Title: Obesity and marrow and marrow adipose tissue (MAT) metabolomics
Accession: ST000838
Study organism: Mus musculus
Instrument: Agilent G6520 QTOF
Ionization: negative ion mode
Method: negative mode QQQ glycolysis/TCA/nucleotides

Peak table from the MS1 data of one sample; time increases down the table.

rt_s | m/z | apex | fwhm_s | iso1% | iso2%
458 | 396.024 | 2.3e3 | 4 | - | -
459 | 151.026 | 5.7e3 | 10 | - | -
459 | 176.044 | 4.3e3 | 17 | - | -
459 | 780.871 | 2.5e3 | 6 | - | -
459 | 292.041 | 2.1e3 | 5 | - | -
459 | 713.877 | 1.8e3 | 8 | - | -
459 | 480.010 | 1.8e3 | 5 | - | -
459 | 962.784 | 1.8e3 | 8 | - | -
460 | 526.904 | 2.8e3 | 104 | - | -
460 | 776.830 | 2.1e3 | 6 | - | -
460 | 756.880 | 2.1e3 | 16 | - | -
460 | 585.345 | 2.0e3 | 7 | - | -
460 | 456.038 | 1.9e3 | 7 | - | -
460 | 688.352 | 1.8e3 | 4 | - | -
460 | 984.794 | 1.8e3 | 13 | - | -
460 | 541.267 | 1.8e3 | 51 | - | -
460 | 842.830 | 1.8e3 | 7 | - | -
460 | 666.887 | 1.6e3 | 9 | - | -
461 | 236.066 | 2.5e3 | 9 | - | -
461 | 706.867 | 2.1e3 | 7 | - | -
461 | 528.981 | 1.9e3 | 8 | - | -
461 | 960.769 | 1.8e3 | 13 | - | -
461 | 642.886 | 1.8e3 | 4 | - | -
461 | 995.745 | 1.6e3 | 11 | - | -
462 | 143.022 | 2.6e3 | 114 | - | -
462 | 380.969 | 2.5e3 | 8 | - | -
462 | 716.907 | 2.4e3 | 17 | - | -
462 | 114.055 | 2.0e3 | 11 | - | -
462 | 977.768 | 1.9e3 | 16 | 81 | -
462 | 338.940 | 1.9e3 | 16 | - | -
462 | 787.872 | 1.9e3 | 7 | - | -
462 | 1014.808 | 1.9e3 | 10 | - | -
462 | 789.859 | 1.8e3 | 5 | - | -
462 | 557.936 | 1.8e3 | 8 | - | -
462 | 1146.686 | 1.7e3 | 9 | - | -
462 | 895.796 | 1.6e3 | 18 | - | -
462 | 568.917 | 1.6e3 | 17 | - | -
463 | 802.906 | 3.6e3 | 11 | - | -
463 | 946.773 | 1.9e3 | 7 | - | -
463 | 446.900 | 1.9e3 | 14 | - | -
463 | 677.879 | 1.8e3 | 10 | - | -
463 | 869.839 | 1.8e3 | 5 | - | -
463 | 952.782 | 1.7e3 | 8 | - | -
463 | 1188.673 | 1.7e3 | 17 | - | -
463 | 635.898 | 1.7e3 | 17 | - | -
464 | 388.030 | 3.8e3 | 104 | - | -
464 | 576.901 | 2.9e3 | 29 | - | -
464 | 446.980 | 2.5e3 | 47 | - | -
464 | 777.851 | 2.1e3 | 21 | - | -
464 | 822.847 | 2.0e3 | 18 | - | -
464 | 1018.752 | 1.9e3 | 10 | - | -
464 | 690.880 | 1.8e3 | 9 | - | -
464 | 987.765 | 1.7e3 | 16 | - | -
464 | 1044.731 | 1.7e3 | 10 | - | -
464 | 948.776 | 1.6e3 | 7 | - | -
465 | 754.889 | 2.6e3 | 17 | - | -
465 | 902.858 | 2.4e3 | 14 | - | -
465 | 874.836 | 2.3e3 | 11 | - | -
465 | 566.974 | 2.3e3 | 29 | - | -
465 | 654.879 | 2.2e3 | 16 | - | -
465 | 540.830 | 2.0e3 | 14 | - | -
465 | 806.834 | 1.9e3 | 7 | - | -
465 | 1022.751 | 1.9e3 | 12 | - | -
465 | 1010.757 | 1.8e3 | 6 | - | -
465 | 918.803 | 1.8e3 | 6 | - | -
465 | 1039.756 | 1.8e3 | 16 | - | -
465 | 1174.695 | 1.8e3 | 10 | - | -
465 | 1052.715 | 1.7e3 | 6 | - | -
466 | 444.984 | 6.3e3 | 82 | - | -
466 | 826.892 | 4.7e3 | 12 | - | -
466 | 738.993 | 4.2e3 | 75 | - | -
466 | 207.069 | 3.3e3 | 517 | - | -
466 | 576.907 | 2.9e3 | 11 | - | -
466 | 616.890 | 2.8e3 | 8 | - | -
466 | 498.919 | 2.5e3 | 6 | - | -
466 | 600.864 | 2.2e3 | 55 | - | -
466 | 830.837 | 2.1e3 | 6 | - | -
466 | 796.871 | 2.1e3 | 16 | - | -
466 | 486.942 | 2.1e3 | 14 | - | -
466 | 624.870 | 2.0e3 | 22 | - | -
466 | 636.877 | 2.0e3 | 20 | - | -
466 | 888.807 | 1.9e3 | 12 | - | -
466 | 657.995 | 1.9e3 | 8 | - | -
466 | 871.805 | 1.9e3 | 12 | - | -
466 | 909.830 | 1.8e3 | 19 | - | -
466 | 552.861 | 1.7e3 | 9 | - | -
466 | 376.908 | 1.6e3 | 6 | - | -
467 | 868.894 | 5.4e3 | 10 | - | -
467 | 908.882 | 3.7e3 | 18 | - | -
467 | 714.917 | 3.2e3 | 11 | - | -
467 | 648.886 | 3.2e3 | 28 | - | -
467 | 658.898 | 2.8e3 | 20 | - | -
467 | 681.916 | 2.5e3 | 21 | - | -
467 | 940.781 | 2.4e3 | 15 | - | -
467 | 780.864 | 2.2e3 | 13 | - | -
467 | 811.863 | 2.2e3 | 19 | - | -
467 | 886.822 | 2.0e3 | 12 | - | -
467 | 952.767 | 1.9e3 | 15 | 87 | -
467 | 238.969 | 1.9e3 | 18 | - | -
467 | 912.788 | 1.7e3 | 16 | - | -
